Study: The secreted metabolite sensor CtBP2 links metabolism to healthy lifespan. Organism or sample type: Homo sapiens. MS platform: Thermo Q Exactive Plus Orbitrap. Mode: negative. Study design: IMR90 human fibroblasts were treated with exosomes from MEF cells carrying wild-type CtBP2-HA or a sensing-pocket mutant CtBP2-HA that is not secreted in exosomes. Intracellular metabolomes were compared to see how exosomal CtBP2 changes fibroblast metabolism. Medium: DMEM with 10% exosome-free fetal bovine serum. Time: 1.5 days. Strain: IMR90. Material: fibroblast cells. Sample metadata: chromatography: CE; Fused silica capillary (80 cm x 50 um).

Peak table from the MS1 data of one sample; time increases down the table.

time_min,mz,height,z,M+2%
6.60,258.075,4.7e4,1,-
6.60,742.155,2.8e4,1,-
6.60,521.134,2.0e4,1,-
6.60,152.012,1.8e4,-,-
6.60,365.124,1.5e4,1,-
6.60,1012.300,1.4e4,1,-
6.60,541.079,7.0e3,-,-
6.60,96.968,6.7e3,-,-
6.60,539.089,6.6e3,1,-
6.60,358.013,6.5e3,-,-
6.60,228.064,5.9e3,-,-
6.60,226.048,5.5e3,-,-
6.60,652.611,5.2e3,-,-
6.60,704.199,5.0e3,1,-
6.61,338.068,1.6e4,1,-
6.61,1025.188,9.5e3,-,-
6.61,376.023,8.5e3,-,-
6.62,682.212,9.3e3,1,-
6.62,584.235,8.7e3,-,-
6.62,256.094,5.2e3,-,-
6.63,401.169,3.6e4,1,-
6.63,499.146,2.9e4,1,-
6.63,75.561,1.6e4,-,-
6.63,671.942,5.7e3,-,-
6.63,260.089,5.4e3,-,-
6.64,597.123,1.2e4,-,-
6.64,247.093,8.4e3,-,-
6.64,416.615,8.4e3,2,-
6.64,839.125,6.3e3,-,-
6.64,695.099,6.1e3,-,-
6.64,672.208,5.5e3,-,-
6.64,770.186,5.2e3,-,-
6.64,316.080,1.4e5,1,3
6.64,292.923,3.6e4,-,-
6.64,146.082,2.4e4,-,-
6.64,414.057,2.3e4,-,-
6.64,685.095,2.0e4,1,-
6.64,783.073,1.1e4,-,-
6.64,390.900,8.4e3,-,-
6.64,88.040,7.4e3,-,-
6.64,881.051,6.8e3,-,-
6.64,175.072,5.4e3,-,-
6.64,708.252,5.3e3,-,-
6.65,199.170,2.0e5,1,-
6.65,437.214,4.4e4,1,-
6.65,587.119,3.8e4,1,-
6.65,535.190,2.1e4,1,-
6.65,697.983,1.2e4,-,-
6.65,281.099,6.3e3,-,-
6.65,992.180,6.0e3,1,-
6.65,696.030,5.6e3,-,-
6.66,489.142,5.2e4,1,-
6.66,525.187,7.0e3,-,-
6.67,796.226,1.9e4,1,-
6.67,907.091,1.6e4,-,-
6.67,858.604,5.5e3,-,-
6.67,1012.146,5.2e3,-,-
6.67,504.026,5.2e3,-,-
6.68,306.066,5.2e4,-,-
6.68,894.203,1.3e4,1,-
6.68,760.627,1.3e4,-,-
6.68,306.128,1.2e4,-,-
6.68,210.088,9.2e3,-,-
6.68,963.159,6.7e3,-,-
6.68,1005.201,5.9e3,-,-
6.68,733.118,5.7e3,-,-
6.68,956.212,5.1e3,-,-
6.70,682.014,6.3e4,1,-
6.70,254.078,2.4e4,-,-
6.70,160.007,6.6e3,-,-
6.70,1018.890,6.4e3,-,-
6.70,344.032,6.3e3,-,-
6.70,811.110,5.7e3,-,-
6.70,711.136,3.5e5,1,6
6.70,272.089,2.3e5,1,-
6.70,920.244,2.2e5,1,13
6.70,815.690,1.1e5,2,-
6.70,152.534,1.0e5,2,-
6.70,1018.221,8.5e4,1,16
6.70,307.075,7.4e4,-,-
6.70,864.680,5.7e4,2,-
6.70,969.234,5.2e4,2,-
6.70,288.066,4.8e4,1,-
6.70,920.745,3.9e4,1,-
6.70,1018.723,3.1e4,2,-
6.70,76.520,3.1e4,-,-
6.70,760.125,2.6e4,1,-
6.70,913.667,2.6e4,1,-
6.70,766.702,2.2e4,1,-
6.70,328.058,1.6e4,-,-
6.70,962.657,1.4e4,-,-
6.70,79.017,1.4e4,-,-
6.70,228.099,1.3e4,-,-
6.70,635.142,1.3e4,-,-
6.70,210.088,1.1e4,-,-
6.70,256.236,9.9e3,-,-
6.70,405.050,6.6e3,-,-
6.70,309.069,5.3e3,-,-
6.70,74.024,5.2e3,-,-
6.70,907.725,5.1e3,-,-
6.71,307.073,6.3e4,-,-
6.71,914.169,1.2e4,-,-
6.71,711.638,1.1e4,1,-
6.71,143.045,6.6e3,-,-
6.71,254.073,6.5e3,-,-
6.71,761.627,6.3e3,-,-
6.71,153.532,5.9e3,-,-
6.72,809.114,6.7e4,1,-
6.72,236.093,5.1e4,1,-
6.72,568.192,8.2e3,-,-
6.72,426.035,7.3e3,-,-
6.72,858.103,5.8e3,-,-
6.73,502.030,1.1e5,1,-
6.73,261.109,5.8e4,1,-
6.73,600.007,4.4e4,-,-
6.73,907.092,2.1e4,-,-
6.73,704.560,9.1e3,1,-
6.73,359.086,8.4e3,-,-
6.73,216.088,5.7e3,-,-
6.74,243.098,4.1e4,1,-
6.74,697.983,2.2e4,-,-
6.74,75.561,1.6e4,-,-
6.74,795.961,7.0e3,-,-
6.74,80.963,5.2e3,-,-
6.75,265.148,1.5e5,1,4
6.75,202.108,6.9e4,1,-
6.75,250.093,1.3e4,-,-
6.75,886.170,8.4e3,-,-
6.75,378.012,6.8e3,-,-
6.75,475.989,6.0e3,-,-
6.76,272.054,6.1e4,1,-
6.76,241.012,5.8e4,-,-
6.76,174.947,3.9e4,-,-
6.76,363.125,2.7e4,1,-
6.76,370.031,1.1e4,-,-
6.76,171.006,8.8e3,-,-
6.76,185.154,7.2e3,-,-
6.76,300.085,5.4e3,-,-
6.77,338.988,1.2e4,-,-
6.77,217.083,1.4e5,1,1
6.77,413.036,8.5e3,-,-
6.78,391.571,4.3e4,2,-
6.78,784.150,2.8e4,1,9
6.78,315.060,2.0e4,1,-
6.78,201.113,1.3e4,-,-
6.78,545.935,6.7e3,-,-
6.78,882.128,6.0e3,1,-
6.79,154.027,5.3e4,1,-
6.79,252.004,1.7e4,-,-
6.79,168.043,1.4e4,-,-
6.79,349.981,7.4e3,-,-
6.79,377.025,5.5e3,-,-
6.79,447.958,5.1e3,-,-
6.80,220.065,1.5e4,-,-
6.81,512.822,1.5e4,-,-
6.81,432.856,5.7e3,-,-
6.81,154.947,5.5e3,-,-
6.82,76.970,1.9e4,-,-
6.82,249.055,1.3e4,1,-
6.83,610.799,1.9e4,1,-
6.83,423.030,6.5e3,-,-
6.83,229.083,1.3e4,1,-
6.83,171.006,9.9e3,-,-
6.83,261.028,6.7e3,-,-
6.84,258.038,5.4e4,1,-
6.84,75.562,1.8e4,-,-
6.84,356.015,1.0e4,-,-
6.84,161.057,8.6e3,-,-
6.84,98.974,6.8e3,-,-
6.84,206.067,5.7e3,-,-
6.85,76.970,1.8e4,-,-
6.85,203.067,9.6e3,-,-
6.86,632.919,1.3e4,-,-
6.86,247.049,6.3e3,-,-
6.86,230.022,5.5e3,-,-
6.87,338.988,8.0e4,1,2
6.87,436.965,3.9e4,1,4
6.87,534.942,2.9e4,1,5
6.87,581.008,7.8e3,-,-
6.87,96.968,6.7e3,-,-
6.87,96.960,6.5e3,-,-
6.88,171.139,2.6e4,1,-
6.88,483.031,1.2e4,1,-
6.89,188.093,1.9e4,1,-
6.89,246.073,6.5e3,-,-
6.89,577.984,6.1e3,-,-
6.89,480.008,5.4e3,-,-
6.89,675.961,5.3e3,-,-
6.89,335.965,2.6e4,-,-
6.89,433.942,1.9e4,-,-
6.89,382.031,8.5e3,-,-
6.89,379.008,5.1e3,-,-
6.90,140.012,2.1e5,-,-
6.90,237.989,7.7e4,1,2
6.90,574.961,8.6e3,-,-
6.90,281.031,8.1e3,-,-
6.90,672.938,6.5e3,-,-
6.90,476.985,6.2e3,-,-
6.90,217.989,5.9e3,-,-
6.91,531.919,1.8e4,-,-
6.91,75.562,1.7e4,-,-
6.91,629.896,1.2e4,-,-
6.91,158.925,1.0e4,-,-
6.91,727.873,5.6e3,-,-
6.93,94.981,4.7e4,-,-
6.93,96.960,7.3e3,-,-
6.94,236.903,1.1e4,-,-
6.96,174.947,4.1e4,-,-
6.96,190.072,3.9e4,1,-
6.96,76.970,1.7e4,-,-
6.96,512.822,1.7e4,-,-
6.96,288.049,1.2e4,-,-
6.96,216.928,7.5e3,-,-
6.96,292.923,1.2e5,-,-
6.96,390.900,5.6e4,-,-
6.96,488.877,2.7e4,-,-
6.96,610.799,2.1e4,1,-
6.96,75.562,1.7e4,-,-
6.96,203.067,1.5e4,1,-
6.96,586.854,1.4e4,-,-
6.96,253.050,1.3e4,-,-
6.96,432.856,7.7e3,-,-
6.96,301.044,6.7e3,-,-
6.96,412.882,5.3e3,-,-
6.97,334.879,1.2e4,-,-
6.97,151.040,8.2e3,-,-
6.97,632.101,5.3e3,1,-
6.97,314.905,5.1e3,-,-
6.98,191.056,2.6e4,1,-
6.98,187.072,1.1e4,1,-
6.98,193.035,9.2e3,-,-
6.98,99.009,8.6e3,-,-
6.98,289.033,8.6e3,-,-
6.98,254.913,5.7e3,-,-
6.99,176.936,3.7e4,-,-
7.00,288.031,1.0e4,-,-
7.01,190.054,8.6e4,1,4
7.01,181.072,5.8e4,-,-
7.01,348.031,9.8e3,1,-
7.02,195.051,1.6e5,1,2
7.02,250.054,9.9e4,1,4
7.02,399.095,3.8e4,1,3
7.02,293.028,3.6e4,1,3
7.02,73.793,1.4e4,-,-
7.02,629.134,1.3e4,1,-
7.02,391.004,1.1e4,-,-
7.02,398.098,1.0e4,-,-
7.02,446.112,9.8e3,1,-
7.02,727.111,5.8e3,-,-
7.02,213.017,5.5e3,-,-
7.02,958.050,8.1e3,1,-
7.02,385.116,5.1e3,-,-
7.03,331.555,1.9e5,2,-
7.03,762.095,9.0e4,1,6
7.03,157.123,4.6e4,1,-
7.03,322.044,2.8e4,1,-
7.03,860.072,1.8e4,1,-
7.03,809.094,1.7e4,1,-
7.03,529.063,1.1e4,-,-
7.03,134.047,9.8e3,-,-
7.03,406.075,8.9e3,1,-
7.03,871.077,6.3e3,-,-
7.04,613.140,2.2e5,1,5
7.04,711.116,5.3e4,1,6
7.04,308.098,2.7e4,1,-
7.04,290.088,1.9e4,1,-
7.06,907.071,6.1e3,1,-
7.07,176.936,3.1e4,-,-
7.07,219.062,5.4e3,-,-
7.08,160.061,1.2e5,1,-
7.08,258.038,2.9e4,1,-
7.08,75.562,1.7e4,-,-
7.08,306.568,1.5e4,-,-
7.08,290.010,6.6e3,-,-
7.08,192.066,6.5e3,-,-
7.09,76.970,1.5e4,-,-
7.09,377.025,1.4e4,-,-
7.09,151.026,6.5e3,-,-
7.09,143.108,6.3e3,-,-
7.10,808.101,2.1e4,-,-
7.10,305.058,8.5e3,-,-
7.10,857.089,6.6e3,-,-
7.11,181.072,1.3e5,1,-
7.11,241.093,3.3e4,1,-
7.11,279.048,3.3e4,1,-
7.11,396.108,6.6e3,-,-
7.11,179.056,6.4e3,-,-
7.11,702.046,6.2e3,-,-
7.12,604.069,5.0e4,1,-
7.13,301.531,3.5e4,2,-
7.13,181.050,2.7e4,1,-
7.13,633.126,1.4e4,1,-
7.14,306.066,2.2e5,2,-
7.14,272.089,7.3e4,1,-
7.14,306.076,5.8e4,1,-
7.14,758.110,5.5e4,1,-
7.14,338.048,5.3e4,1,9
7.14,304.061,5.0e4,1,6
7.14,709.622,4.6e4,1,-
7.14,354.057,4.2e4,1,-
7.14,917.221,3.2e4,2,-
7.14,660.133,3.1e4,2,-
7.14,966.210,3.1e4,2,-
7.14,758.612,2.3e4,2,-
7.14,78.793,2.1e4,-,-
7.14,1015.198,1.9e4,2,-
7.14,296.063,1.6e4,2,-
7.14,683.019,9.2e3,-,-
7.14,649.100,8.9e3,-,-
7.14,354.559,7.5e3,2,-
7.14,254.078,6.1e3,-,-
7.14,76.268,6.0e3,-,-
7.14,671.123,5.8e3,-,-
7.14,555.994,5.1e3,-,-
7.15,588.074,1.4e5,1,4
7.15,807.098,7.8e4,-,-
7.15,293.534,7.1e4,2,-
7.15,192.033,2.3e4,-,-
7.15,905.076,2.2e4,1,-
7.15,807.599,1.3e4,1,-
7.15,697.586,1.1e4,2,-
7.15,905.686,7.5e3,-,-
7.15,731.103,5.6e3,1,-
7.15,648.598,5.4e3,-,-
7.15,784.029,5.3e3,-,-
7.15,686.051,1.9e4,1,-
7.15,856.088,1.5e4,-,-
7.15,856.589,7.4e3,-,-
7.15,746.574,5.6e3,2,-
7.15,128.035,5.1e3,-,-
7.16,108.996,3.6e4,-,-
7.16,468.129,1.8e4,1,-
7.17,260.023,2.1e4,1,-
7.17,566.106,5.1e3,-,-
7.18,236.903,7.6e3,-,-
7.18,173.057,6.6e3,-,-
7.19,390.900,4.3e4,-,-
7.19,174.947,4.2e4,-,-
7.19,94.981,3.8e4,-,-
7.19,488.877,1.8e4,-,-
7.19,75.562,1.6e4,-,-
7.19,610.799,1.2e4,-,-
7.19,512.823,9.4e3,-,-
7.19,586.854,7.9e3,-,-
7.19,334.879,6.9e3,-,-
7.19,386.095,6.7e3,-,-
7.20,216.928,5.3e3,-,-
7.21,143.108,1.4e4,-,-
7.22,176.056,1.5e4,-,-
7.23,181.072,6.1e4,-,-
7.23,241.093,1.9e4,1,-
7.23,279.048,1.9e4,-,-
7.23,304.037,1.5e4,-,-
7.23,726.032,1.2e4,-,-
7.24,682.014,5.3e4,1,-
7.24,706.055,2.9e4,-,-
7.24,160.061,2.7e4,1,-
7.24,803.031,2.3e4,-,-
7.24,302.524,1.9e4,-,-
7.24,78.230,1.9e4,-,-
7.24,111.020,1.6e4,-,-
7.24,192.033,1.2e4,-,-
7.24,302.521,6.6e3,-,-
7.26,563.068,3.1e5,1,4
7.26,494.046,2.3e5,1,4
7.26,282.038,2.6e4,1,-
7.26,323.028,2.5e4,-,-
7.26,151.520,9.0e3,-,-
7.26,1008.094,6.2e3,-,-
7.26,424.110,5.9e3,-,-
7.27,802.028,1.0e5,-,-
7.27,628.056,1.8e4,-,-
7.27,1007.593,1.8e4,-,-
7.27,644.030,8.2e3,1,-
7.27,75.635,6.5e3,-,-
7.28,413.148,3.8e4,1,-
7.28,212.023,2.8e4,-,-
7.28,900.005,2.2e4,1,18
7.28,350.527,2.2e4,-,-
7.28,241.093,1.5e4,-,-
7.28,293.070,1.3e4,1,-
7.28,804.033,8.0e3,-,-
7.28,742.006,5.6e3,-,-
7.28,393.573,5.4e3,-,-
7.28,707.058,5.3e3,-,-
7.28,329.046,7.1e4,1,-
7.28,181.072,5.4e4,-,-
7.28,211.001,2.5e4,1,-
7.28,852.092,2.0e4,1,-
7.28,997.982,1.1e4,-,-
7.28,824.010,6.0e3,-,-
7.29,174.947,3.8e4,-,-
7.29,427.023,1.5e4,1,-
7.29,558.064,1.2e4,-,-
7.29,561.123,8.2e3,-,-
7.31,554.123,8.5e3,-,-
7.32,108.996,3.7e4,-,-
7.32,236.903,9.5e3,-,-
7.32,98.974,8.1e3,-,-
7.32,254.913,5.7e3,-,-
